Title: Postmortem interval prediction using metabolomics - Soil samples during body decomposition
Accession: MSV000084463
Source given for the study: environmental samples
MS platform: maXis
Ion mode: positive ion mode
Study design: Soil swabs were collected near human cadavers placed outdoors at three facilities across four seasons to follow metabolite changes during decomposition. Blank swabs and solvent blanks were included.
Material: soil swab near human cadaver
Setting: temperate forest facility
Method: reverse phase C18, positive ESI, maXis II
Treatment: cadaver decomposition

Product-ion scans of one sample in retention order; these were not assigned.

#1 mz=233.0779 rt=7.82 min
189.123,3
233.077,100

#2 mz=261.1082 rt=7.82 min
84.036,100
243.211,88
259.285,53

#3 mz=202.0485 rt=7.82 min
145.105,11
162.034,22
202.047,100

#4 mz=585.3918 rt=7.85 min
101.063,6
163.146,9
227.175,7
229.062,6
237.007,14
255.001,6
275.108,7
279.227,7
283.218,7
283.258,19
287.159,7
293.204,7
311.219,7
313.277,6
339.243,6
340.301,8
355.137,6
396.335,8
411.199,6
427.372,8
514.345,10
565.417,9
583.335,8
583.380,8
583.453,15
583.494,7
583.869,12
585.400,100

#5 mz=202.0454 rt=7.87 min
156.017,9
174.044,11
202.046,100

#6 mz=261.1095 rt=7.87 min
260.173,6
261.106,100
261.182,5

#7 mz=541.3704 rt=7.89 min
165.089,4
166.131,3
191.151,4
198.170,3
209.181,3
225.148,4
226.116,3
239.104,3
239.134,3
245.152,3
245.199,5
260.082,3
286.139,3
311.300,3
319.233,3
333.207,3
369.193,3
387.164,3
389.199,3
430.197,3
500.390,3
503.321,3
521.375,3
538.366,3
538.415,4
539.424,4
539.858,6
541.370,100

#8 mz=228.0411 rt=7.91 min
95.085,8
119.090,7
153.131,10
173.089,7
209.149,7
228.044,100

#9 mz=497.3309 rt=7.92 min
125.048,38
165.063,38
169.111,41
195.116,48
197.139,46
215.130,52
217.146,100
227.118,38
229.141,33
234.157,44
263.195,38
265.251,35
285.184,36
312.292,38
313.252,34
425.284,55
459.346,55
465.332,46
481.355,45
481.385,45
482.382,76
494.354,38
495.295,62
495.338,51
495.372,59
495.428,43
495.774,35
495.821,44

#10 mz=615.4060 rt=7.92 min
95.094,7
105.060,9
181.033,7
224.143,5
227.130,7
227.205,12
233.065,5
247.723,6
283.113,7
298.216,9
298.292,8
298.997,10
319.187,7
320.175,9
326.268,5
353.260,7
375.079,10
423.376,6
497.377,5
543.329,7
544.980,5
571.449,5
579.466,7
612.405,10
613.389,14
613.427,25
613.524,6
615.407,100

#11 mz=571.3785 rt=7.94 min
123.116,3
130.047,3
165.016,5
177.113,3
183.169,3
189.108,4
211.025,4
211.126,3
218.134,2
223.173,3
227.202,3
229.115,2
249.093,3
257.010,3
316.142,2
332.243,3
343.133,2
365.123,5
373.271,2
386.210,3
388.196,3
431.174,2
443.150,3
550.571,2
568.371,2
569.327,3
569.405,11
571.375,100

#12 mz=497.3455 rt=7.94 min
115.093,7
121.068,10
123.059,10
180.109,6
183.137,12
184.092,9
216.048,6
235.125,7
241.113,8
247.139,8
257.029,7
259.148,8
271.243,8
297.228,12
321.183,7
337.087,13
339.323,8
426.357,7
460.357,7
477.270,10
477.352,7
478.330,6
494.293,7
494.461,7
494.816,7
495.341,32
495.828,15
497.340,100

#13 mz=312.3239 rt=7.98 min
149.054,9
165.162,8
243.216,12
256.221,9
256.258,23
257.236,3
271.277,12
275.241,6
310.246,6
310.312,35
312.321,100

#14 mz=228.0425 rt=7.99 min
144.962,13
158.966,18
204.841,4
228.040,100

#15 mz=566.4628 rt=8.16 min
121.108,2
139.118,2
147.118,2
163.112,2
221.221,2
227.199,2
236.139,2
239.147,2
267.278,2
275.985,3
283.223,2
284.166,2
311.293,100
312.297,20
313.294,2
340.251,2
363.434,2
415.183,2
443.369,3
532.364,2
545.423,2
549.435,23
550.369,3
550.432,12
551.359,2
563.421,2
564.460,2
566.461,25

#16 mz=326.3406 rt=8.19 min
89.056,2
102.085,2
103.079,2
111.119,2
131.082,2
163.147,3
164.153,1
172.168,2
177.186,2
186.193,2
196.170,2
238.988,1
243.226,3
255.112,2
256.189,1
256.262,15
257.261,2
267.250,6
270.762,1
281.706,1
285.249,2
285.280,10
292.156,2
303.292,2
307.247,1
326.341,100

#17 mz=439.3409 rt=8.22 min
97.101,7
98.984,48
123.071,11
149.065,9
173.136,7
178.150,6
191.142,6
198.198,7
203.181,7
215.164,6
216.172,6
229.142,6
241.211,18
255.218,7
261.190,8
300.279,6
311.231,7
315.179,7
323.338,8
379.257,7
379.299,10
401.285,21
420.252,8
421.342,9
423.360,9
437.304,10
437.343,9
439.334,100

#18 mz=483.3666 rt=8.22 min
101.064,5
109.101,5
125.100,3
170.131,5
173.077,6
183.097,5
199.084,5
227.201,6
229.113,9
229.135,8
230.116,5
232.167,5
256.214,4
282.257,4
282.284,6
313.261,6
401.346,5
421.363,4
442.378,8
463.305,4
463.329,3
465.419,6
467.376,10
469.557,2
480.271,5
481.208,4
481.372,3
483.363,100

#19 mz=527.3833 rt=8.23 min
89.059,6
108.086,6
125.102,4
170.165,4
171.097,6
177.074,3
184.092,5
189.162,4
193.145,5
227.131,4
230.185,5
244.116,4
245.137,8
273.155,4
283.242,5
317.257,6
340.281,4
341.280,4
375.214,4
412.272,4
431.275,3
511.384,3
511.414,5
512.403,4
525.177,6
525.370,4
525.795,4
527.389,100

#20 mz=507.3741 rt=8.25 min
95.088,19
101.076,16
191.088,13
195.106,10
196.165,11
207.098,9
209.052,15
225.150,12
226.098,10
227.190,7
229.112,17
233.175,16
242.146,16
251.119,6
251.200,12
299.226,10
309.243,14
311.261,9
311.293,21
312.298,8
337.281,8
363.283,7
378.319,12
485.391,10
491.359,10
503.097,10
505.431,10
507.367,100

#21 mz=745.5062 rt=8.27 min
133.084,3
136.089,3
141.134,4
171.101,4
227.202,8
232.129,4
261.110,3
271.173,3
277.202,3
299.086,3
311.266,7
312.288,3
335.175,4
337.290,5
352.236,4
365.141,6
375.193,3
392.174,4
423.277,4
489.228,4
514.419,4
537.403,3
651.478,4
711.485,5
741.555,3
743.421,3
743.484,3
745.505,100

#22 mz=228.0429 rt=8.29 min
149.062,13
203.926,12
209.149,21
212.031,11
228.042,100

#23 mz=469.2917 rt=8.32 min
95.043,2
113.059,4
159.988,2
161.038,3
183.124,2
193.084,2
243.221,4
269.082,2
271.230,2
284.123,2
293.217,2
295.274,3
311.279,2
379.288,1
380.359,3
450.373,2
464.304,1
464.878,1
466.364,1
469.288,100

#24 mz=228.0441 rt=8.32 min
209.130,11
211.097,9
228.042,100

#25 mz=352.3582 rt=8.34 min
95.089,44
97.063,37
98.983,100
153.085,44
156.141,30
158.091,33
213.217,33
247.231,19
333.308,32
334.285,34
350.148,12

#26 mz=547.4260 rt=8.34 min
171.140,68
172.085,6
172.143,10
183.214,4
199.169,14
202.964,4
203.186,5
207.118,5
207.138,5
227.145,8
227.199,100
228.204,16
229.205,9
233.080,5
236.193,5
242.211,5
253.110,8
254.232,4
263.131,5
267.130,5
278.245,7
337.088,17
337.121,5
347.152,4
516.404,4
544.383,7
545.379,8
545.451,8

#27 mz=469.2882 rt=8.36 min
107.082,95
153.089,82
170.152,95
213.119,59
215.103,79
223.170,79
251.172,44
263.238,43
290.219,92
337.267,56
369.350,97
413.280,72
435.343,69
450.967,48
451.372,64
452.334,57
453.328,71
467.349,85
467.409,100

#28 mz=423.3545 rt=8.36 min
109.104,23
137.124,25
141.093,21
163.075,19
163.130,33
175.149,29
180.988,100
189.166,30
197.129,22
198.134,18
203.180,47
211.112,25
215.180,23
217.152,21
219.173,19
271.197,18
284.208,18
299.281,19
309.223,19
309.244,21
327.221,24
328.271,22
345.287,23
367.181,23
382.173,22
406.346,22
407.374,22
421.340,38

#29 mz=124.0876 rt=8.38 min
124.065,19
124.088,100
124.304,9

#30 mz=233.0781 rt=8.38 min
233.021,11
233.077,100
